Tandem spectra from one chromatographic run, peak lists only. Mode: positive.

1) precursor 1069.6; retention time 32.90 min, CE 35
# DOMINANT
923.1	423.4	725.1	581.4	567.3
# INTERMEDIATE
405.5	743.2	566.6	585.2	599.4	731.2	441.3	742.5
# MINOR
584.5

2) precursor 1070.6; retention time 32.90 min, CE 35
# DOMINANT
923.2	725.1	423.3	581.3	567.1	743.1
# INTERMEDIATE
924.2	585.0	405.4	726.3	424.3	731.0	922.5	441.2

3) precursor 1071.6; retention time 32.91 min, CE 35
# DOMINANT
923.2	725.1	924.2	423.3	581.4	567.1	726.1	743.1
# INTERMEDIATE
582.4	424.4	568.0	585.0	744.0	731.0

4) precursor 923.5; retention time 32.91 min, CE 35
# DOMINANT
423.3	581.4	725.1	567.0
# INTERMEDIATE
405.4	599.3	743.1	582.5	549.4	441.2	365.5	424.4	584.9

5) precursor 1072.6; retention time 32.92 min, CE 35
# DOMINANT
924.1	726.2	925.1	423.3	568.0	582.4	424.4	744.0
# INTERMEDIATE
567.0	581.3	923.3	725.1	727.2	585.9

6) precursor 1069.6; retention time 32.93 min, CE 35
# DOMINANT
923.2	725.1	423.4	581.3	566.9	743.0
# INTERMEDIATE
599.4	405.3	585.3	441.3	731.1	761.0	365.4	549.2

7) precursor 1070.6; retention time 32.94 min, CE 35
# DOMINANT
923.1	423.3	725.2	581.4	567.0
# INTERMEDIATE
742.9	405.4	582.5	924.2	726.3	424.4	585.0	599.2	731.1

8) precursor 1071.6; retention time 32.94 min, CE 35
# DOMINANT
923.1	924.2	725.1	423.3	581.4	567.1	726.2	582.5
# INTERMEDIATE
424.3	744.0	743.1	568.1	405.5	731.1

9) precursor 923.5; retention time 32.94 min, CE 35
# DOMINANT
423.4	581.4	725.1	567.0
# INTERMEDIATE
599.3	405.4	743.3	582.5	584.9	441.3	549.4	726.0	365.2	424.5

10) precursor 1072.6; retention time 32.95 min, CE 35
# DOMINANT
924.2	726.2	923.5	568.0	424.4	582.4	423.3	744.0
# INTERMEDIATE
925.1	725.2	727.2	567.0	581.4	732.1

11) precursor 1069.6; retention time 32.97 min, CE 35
# DOMINANT
923.1	581.5	423.4	725.1	567.0	743.1
# INTERMEDIATE
405.5	599.4	584.8	731.0	760.9	441.5	365.4	713.1

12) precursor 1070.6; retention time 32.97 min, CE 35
# DOMINANT
923.2	725.1	423.3	581.4	567.0	743.0
# INTERMEDIATE
924.2	405.4	599.2	731.0	582.4	424.4	922.6	726.2

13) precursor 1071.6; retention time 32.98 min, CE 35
# DOMINANT
923.1	924.2	725.2	423.4	567.1	581.4	743.1	726.2
# INTERMEDIATE
582.3	424.4	568.0	584.9	744.2	405.4

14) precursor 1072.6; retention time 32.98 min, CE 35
# DOMINANT
924.2	726.2	923.6	582.4	424.5	925.2	423.4	568.0	744.0	725.4
# INTERMEDIATE
581.4	743.2	566.9	727.1

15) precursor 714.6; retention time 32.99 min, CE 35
# DOMINANT
696.3
# INTERMEDIATE
534.4	573.5

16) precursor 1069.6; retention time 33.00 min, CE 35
# DOMINANT
923.1	423.5	581.3	725.2	567.1	742.9
# INTERMEDIATE
405.5	599.3	441.2	585.1	731.1	549.3	566.4	365.4

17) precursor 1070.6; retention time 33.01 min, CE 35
# DOMINANT
923.2	423.4	581.4	725.1	567.1	743.1
# INTERMEDIATE
924.1	405.5	726.1	582.4	599.3	731.1	568.0	585.2

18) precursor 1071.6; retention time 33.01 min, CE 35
# DOMINANT
923.1	725.1	924.2	423.4	581.3	567.0	742.9	726.1
# INTERMEDIATE
424.4	582.4	405.4	568.0	743.9	585.4

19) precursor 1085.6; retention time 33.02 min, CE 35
# DOMINANT
423.4	581.3	725.1	567.2
# INTERMEDIATE
743.0	441.5	599.2	549.1	923.0	617.3	585.2	537.1	405.7	566.4

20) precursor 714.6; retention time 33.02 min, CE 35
# DOMINANT
696.4
# INTERMEDIATE
534.4	573.4

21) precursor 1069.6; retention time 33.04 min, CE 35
# DOMINANT
923.1	423.4	725.1	581.4	567.1	742.9
# INTERMEDIATE
405.4	599.3	730.9	441.2	584.8	549.1	760.8	365.4

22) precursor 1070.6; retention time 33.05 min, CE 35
# DOMINANT
923.1	725.2	423.3	581.3	567.0	742.8
# INTERMEDIATE
924.1	584.9	405.4	726.2	582.4	424.3	731.0	441.3

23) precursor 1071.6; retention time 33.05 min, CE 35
# DOMINANT
923.1	725.2	924.2	423.3	581.4	567.0	742.9
# INTERMEDIATE
726.2	424.4	582.4	568.0	405.4	731.0	744.0

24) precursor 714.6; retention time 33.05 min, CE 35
# DOMINANT
696.4
# INTERMEDIATE
534.5	573.4

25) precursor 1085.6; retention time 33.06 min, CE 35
# DOMINANT
725.1	581.5	423.4	567.2	441.3	599.4
# INTERMEDIATE
585.1	549.2	743.0	923.2	617.3	405.4	580.9	365.3

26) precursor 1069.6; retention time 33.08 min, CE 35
# DOMINANT
923.0	581.4	423.3	725.3	567.1	743.1
# INTERMEDIATE
405.5	599.4	584.9	441.4	760.7	365.4	731.1	549.3

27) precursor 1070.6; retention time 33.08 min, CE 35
# DOMINANT
923.1	725.2	423.3	581.4	567.0	743.0
# INTERMEDIATE
924.2	424.4	726.2	405.3	585.1	582.4	599.4	441.3

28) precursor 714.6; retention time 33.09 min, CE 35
# DOMINANT
696.4
# INTERMEDIATE
534.4	573.5

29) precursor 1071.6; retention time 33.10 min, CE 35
# DOMINANT
923.2	725.2	423.4	567.0	581.3	924.1	742.9	726.2
# INTERMEDIATE
582.3	424.4	568.0	743.9	585.1	405.4

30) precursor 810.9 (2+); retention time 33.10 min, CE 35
# DOMINANT
736.7	680.1
# INTERMEDIATE
666.1	1164.7	737.6	723.1	1165.7	787.9	681.1	722.4	788.7	793.6	1065.5	1221.6

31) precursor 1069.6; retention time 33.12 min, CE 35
# DOMINANT
923.1	423.3	725.2	581.4	567.1	743.1
# INTERMEDIATE
405.4	584.8	599.3	731.1	760.8	441.4	549.2	566.4

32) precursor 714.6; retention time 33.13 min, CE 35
# DOMINANT
696.3
# INTERMEDIATE
534.4	573.5

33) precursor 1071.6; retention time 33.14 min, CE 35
# DOMINANT
923.1	725.1	924.1	423.4	567.0	581.3	743.1	726.2
# INTERMEDIATE
585.0	582.3	568.0	424.4	731.0	744.0

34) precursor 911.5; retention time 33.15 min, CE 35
# DOMINANT
597.3	439.4	615.0	421.4
# INTERMEDIATE
602.9	765.0	779.1	456.8	747.1	633.2	419.0	403.5	735.3	854.7

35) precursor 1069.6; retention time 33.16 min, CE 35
# DOMINANT
923.1	423.3	725.1	581.4	567.1	743.1
# INTERMEDIATE
405.4	599.4	585.0	441.2	365.4	731.2	760.7	742.1

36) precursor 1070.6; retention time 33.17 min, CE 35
# DOMINANT
923.1	725.2	423.4	581.3	567.0	742.9
# INTERMEDIATE
924.2	424.4	405.5	582.4	585.0	599.4	726.3	731.0

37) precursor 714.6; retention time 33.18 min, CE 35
# DOMINANT
696.4
# INTERMEDIATE
534.4	573.5

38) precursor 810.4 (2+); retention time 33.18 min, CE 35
# DOMINANT
736.4	737.1	680.1	1164.6
# INTERMEDIATE
722.6	788.1	666.1	1165.7	680.9	1221.7	1065.5	994.5	1222.6	728.0

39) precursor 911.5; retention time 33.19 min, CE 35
# DOMINANT
439.3	597.3	615.2	421.4
# INTERMEDIATE
602.9	309.1	403.4	864.2	779.0	381.3	535.4	305.0	734.9	861.7

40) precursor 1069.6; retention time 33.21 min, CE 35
# DOMINANT
423.4	923.1	725.2	581.3	567.0	742.8	405.5
# INTERMEDIATE
731.0	584.9	599.2	441.2	549.2	907.0	761.1

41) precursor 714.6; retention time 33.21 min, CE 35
# DOMINANT
696.4
# INTERMEDIATE
534.4	573.5

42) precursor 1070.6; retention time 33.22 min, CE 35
# DOMINANT
923.2	423.3	725.1	581.4	566.9	743.1
# INTERMEDIATE
585.0	924.3	726.2	405.5	599.3	582.5	568.1	731.6

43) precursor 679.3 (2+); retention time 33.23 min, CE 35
# DOMINANT
606.1	923.2	873.1	515.8	567.2	1048.9
# INTERMEDIATE
1050.0	428.0	549.3	855.2	419.3	1069.0	924.4	874.2

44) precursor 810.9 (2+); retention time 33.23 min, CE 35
# DOMINANT
736.6	680.1
# INTERMEDIATE
1164.6	737.6	722.8	666.2	681.0	788.1	1165.6	1065.5	793.6	1221.6	1222.6	1066.7

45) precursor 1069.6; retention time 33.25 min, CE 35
# DOMINANT
423.3	923.2	581.3	725.2	567.1	743.1
# INTERMEDIATE
405.5	585.0	599.3	365.4	760.9	441.2	922.6	549.2

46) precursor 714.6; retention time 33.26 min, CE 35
# DOMINANT
696.4
# INTERMEDIATE
534.5	573.5

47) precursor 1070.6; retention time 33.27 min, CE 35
# DOMINANT
923.1	725.1	423.3	581.4	742.9	567.1
# INTERMEDIATE
924.3	726.1	584.8	405.5	424.3	582.3	761.1	730.9

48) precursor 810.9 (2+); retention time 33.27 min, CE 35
# DOMINANT
737.1	736.3	680.1
# INTERMEDIATE
722.7	1164.6	666.2	1165.6	681.1	787.9	1221.6	1065.6	788.6	1222.7	1066.7

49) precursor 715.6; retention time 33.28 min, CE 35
# DOMINANT
696.4	697.4
# INTERMEDIATE
534.4	573.5
# MINOR
535.5

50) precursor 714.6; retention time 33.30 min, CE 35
# DOMINANT
696.4
# INTERMEDIATE
534.4	573.4

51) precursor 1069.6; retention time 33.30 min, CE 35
# DOMINANT
423.4	923.1	581.5	725.1	567.0	742.9
# INTERMEDIATE
405.3	743.5	585.1	599.3	441.2	365.2	549.5	742.0

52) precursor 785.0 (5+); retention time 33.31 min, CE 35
# DOMINANT
956.3	955.7
# INTERMEDIATE
943.9	944.6	952.3	764.7	938.3	957.1	765.5	918.8	949.3	953.5	919.4
# MINOR
948.5

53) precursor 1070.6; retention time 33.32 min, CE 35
# DOMINANT
725.0	923.2	581.3	423.4	567.0	743.2	924.2
# INTERMEDIATE
582.4	405.3	922.6	599.4	424.5	549.2	441.4

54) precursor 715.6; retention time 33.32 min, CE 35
# DOMINANT
696.4	697.5
# INTERMEDIATE
534.4	573.4	535.4
# MINOR
552.0

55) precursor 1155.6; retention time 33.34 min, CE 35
# DOMINANT
423.4	725.2	581.3	585.0	405.4	567.2	991.0
# INTERMEDIATE
742.6	981.0	1009.0	599.3	982.0	810.5	980.1

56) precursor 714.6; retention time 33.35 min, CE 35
# DOMINANT
696.4
# INTERMEDIATE
534.4	573.4

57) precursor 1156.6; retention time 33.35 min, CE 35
# DOMINANT
423.4	581.4	567.0	1009.1	585.0	724.9	743.0	405.5	990.8
# INTERMEDIATE
760.9	441.3	599.3	980.6	731.0

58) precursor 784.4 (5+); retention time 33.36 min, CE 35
# DOMINANT
956.3
# INTERMEDIATE
955.6	943.9	944.7	764.9	952.5	951.6
# MINOR
765.5	949.2	938.1

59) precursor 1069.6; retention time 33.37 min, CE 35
# DOMINANT
923.1	423.4	725.1	567.0	581.3
# INTERMEDIATE
743.0	405.5	585.0	981.6	441.4	617.3	599.5	966.4	1026.0

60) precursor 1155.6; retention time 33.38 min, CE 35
# DOMINANT
423.5	581.6	725.2	1008.8	585.2	742.9	566.9	990.8
# INTERMEDIATE
422.9	405.3	581.0	599.4	730.9	441.3

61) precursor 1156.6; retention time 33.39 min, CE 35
# DOMINANT
423.4	725.1	581.4	585.1	1008.9	567.0	731.0	990.9	743.2	405.4	441.4
# INTERMEDIATE
742.5	599.2	549.2

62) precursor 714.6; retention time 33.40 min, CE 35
# DOMINANT
696.4
# INTERMEDIATE
534.4	573.4

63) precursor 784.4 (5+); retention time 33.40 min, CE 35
# DOMINANT
956.3	955.6
# INTERMEDIATE
944.1	765.1	944.9	952.2
# MINOR
943.4

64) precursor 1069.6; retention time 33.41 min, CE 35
# DOMINANT
581.4	923.1	423.3	725.1	566.9	742.8
# INTERMEDIATE
585.1	760.9	599.6	713.3	731.2	405.4	967.0	549.2

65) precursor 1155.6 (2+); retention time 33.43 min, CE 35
# DOMINANT
423.4	581.3	725.1	567.1	991.1	743.0	585.0	1009.1	405.6
# INTERMEDIATE
441.2	967.4	761.0	990.4	730.7

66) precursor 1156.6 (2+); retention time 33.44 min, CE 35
# DOMINANT
423.4	725.2	581.3	566.9	585.0	742.8	1009.0	441.4	991.1
# INTERMEDIATE
731.2	405.4	424.4	599.3	440.8

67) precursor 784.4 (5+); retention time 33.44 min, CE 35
# DOMINANT
956.2
# INTERMEDIATE
944.5	943.8	952.2
# MINOR
765.7	765.1

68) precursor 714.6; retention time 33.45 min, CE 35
# DOMINANT
696.4
# INTERMEDIATE
534.4	573.5

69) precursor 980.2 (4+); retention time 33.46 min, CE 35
# DOMINANT
1216.2	934.2	1273.5	1217.0
# INTERMEDIATE
929.6	1153.9	961.5	954.9	1274.9	1206.7	955.8	1201.1	1182.8	1268.6

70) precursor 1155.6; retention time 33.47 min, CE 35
# DOMINANT
423.4	581.4	981.5	725.1	990.8	567.1	441.3	585.0	1008.5	967.6
# INTERMEDIATE
731.1	742.7	405.4	1107.5

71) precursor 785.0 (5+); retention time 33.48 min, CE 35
# DOMINANT
956.1
# INTERMEDIATE
943.8	944.5	952.4
# MINOR
764.7

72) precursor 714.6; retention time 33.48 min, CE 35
# DOMINANT
696.4
# INTERMEDIATE
534.4	573.5

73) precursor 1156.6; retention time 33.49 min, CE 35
# DOMINANT
725.1	423.5	567.2	581.5	585.1	990.8	1009.2	743.0
# INTERMEDIATE
405.5	584.4	441.3	730.9	980.6	568.2

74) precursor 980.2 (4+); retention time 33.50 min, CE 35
# DOMINANT
1216.5	1274.6	1215.7	934.2	1273.9	951.4	1206.7	955.9	1207.8	1154.6	1275.6	956.7
# INTERMEDIATE
1153.7	1225.3

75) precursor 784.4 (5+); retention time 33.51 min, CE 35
# DOMINANT
956.3
# INTERMEDIATE
944.1	955.4	765.2
# MINOR
952.5	944.9	764.5

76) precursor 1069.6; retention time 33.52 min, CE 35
# DOMINANT
923.1	423.4	725.1	581.4	567.0	441.3
# INTERMEDIATE
599.4	743.2	405.5	585.1	742.4	617.3	549.4	365.3

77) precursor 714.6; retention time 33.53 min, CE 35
# DOMINANT
696.3
# INTERMEDIATE
534.6	573.5

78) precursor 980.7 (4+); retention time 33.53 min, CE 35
# DOMINANT
1216.2	1274.3	934.1	1206.5	956.0	1217.1
# INTERMEDIATE
1275.0	950.6	934.8	1154.2	951.4	929.7	952.4	1265.0

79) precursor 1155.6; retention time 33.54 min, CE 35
# DOMINANT
966.9	981.8	990.8	730.9	567.0	725.0	743.0	585.0	968.0	405.4
# INTERMEDIATE
898.0	423.1	1107.4	811.2

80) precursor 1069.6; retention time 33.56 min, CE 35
# DOMINANT
923.2	423.3	725.2	567.1	581.4	441.4
# INTERMEDIATE
743.1	599.3	405.5	585.0	549.1	731.1	760.8	922.5

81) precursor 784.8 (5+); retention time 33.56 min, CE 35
# DOMINANT
956.3
# INTERMEDIATE
943.9	955.5	952.3	944.8
# MINOR
919.6	951.3	765.5

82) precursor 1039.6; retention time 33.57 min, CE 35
# DOMINANT
725.2	423.4	742.9	581.4	567.0	731.0
# INTERMEDIATE
405.4	585.0	907.1	760.7	599.4	991.4	1018.4	584.2

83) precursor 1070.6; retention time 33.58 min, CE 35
# DOMINANT
923.1	423.3	725.1	567.1	581.4	743.1
# INTERMEDIATE
441.4	924.2	599.3	585.0	549.2	424.5	726.2	582.4

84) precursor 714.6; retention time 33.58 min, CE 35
# DOMINANT
696.4
# INTERMEDIATE
534.4	573.5

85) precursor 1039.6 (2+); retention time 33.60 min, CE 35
# DOMINANT
423.5	581.4	725.3	567.0	742.9
# INTERMEDIATE
585.2	405.3	731.1	441.4	599.4	906.8	892.9	724.6	760.9

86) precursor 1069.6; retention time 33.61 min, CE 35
# DOMINANT
923.1	423.5	581.3	567.0	725.2	742.9
# INTERMEDIATE
441.3	405.4	599.5	731.0	549.3	585.0	617.3	537.1

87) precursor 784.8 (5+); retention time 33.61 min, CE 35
# DOMINANT
956.2
# INTERMEDIATE
943.8	944.6	764.9	955.4	952.5	938.1
# MINOR
919.3	949.3

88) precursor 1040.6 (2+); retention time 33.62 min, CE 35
# DOMINANT
725.2	423.3	581.3	743.1	567.0	585.0	731.0
# INTERMEDIATE
893.1	761.0	907.2	405.4	599.3	889.0	441.3

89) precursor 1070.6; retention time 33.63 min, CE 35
# DOMINANT
923.1	725.1	567.0	423.3	581.4
# INTERMEDIATE
924.3	743.2	441.4	599.2	585.0	568.2	549.2	405.4	761.0

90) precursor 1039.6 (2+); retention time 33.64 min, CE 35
# DOMINANT
423.4	725.2	581.3	742.8	567.0
# INTERMEDIATE
731.0	405.4	441.1	907.0	889.2	585.2	760.7	893.1	584.6

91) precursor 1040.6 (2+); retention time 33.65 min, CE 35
# DOMINANT
423.3	725.3	742.9	581.3	567.0	585.0
# INTERMEDIATE
731.3	405.4	893.1	760.9	888.9	907.2	441.4	599.3

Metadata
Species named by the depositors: Glycine max
MS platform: LTQ-FT (Thermo Fisher Scientific)
Run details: cultivar: Kamogawashichiri; organism: Glycine max; tissue: green seed
Dataset: Comparison of seed metabolites among soybean varieties
Repository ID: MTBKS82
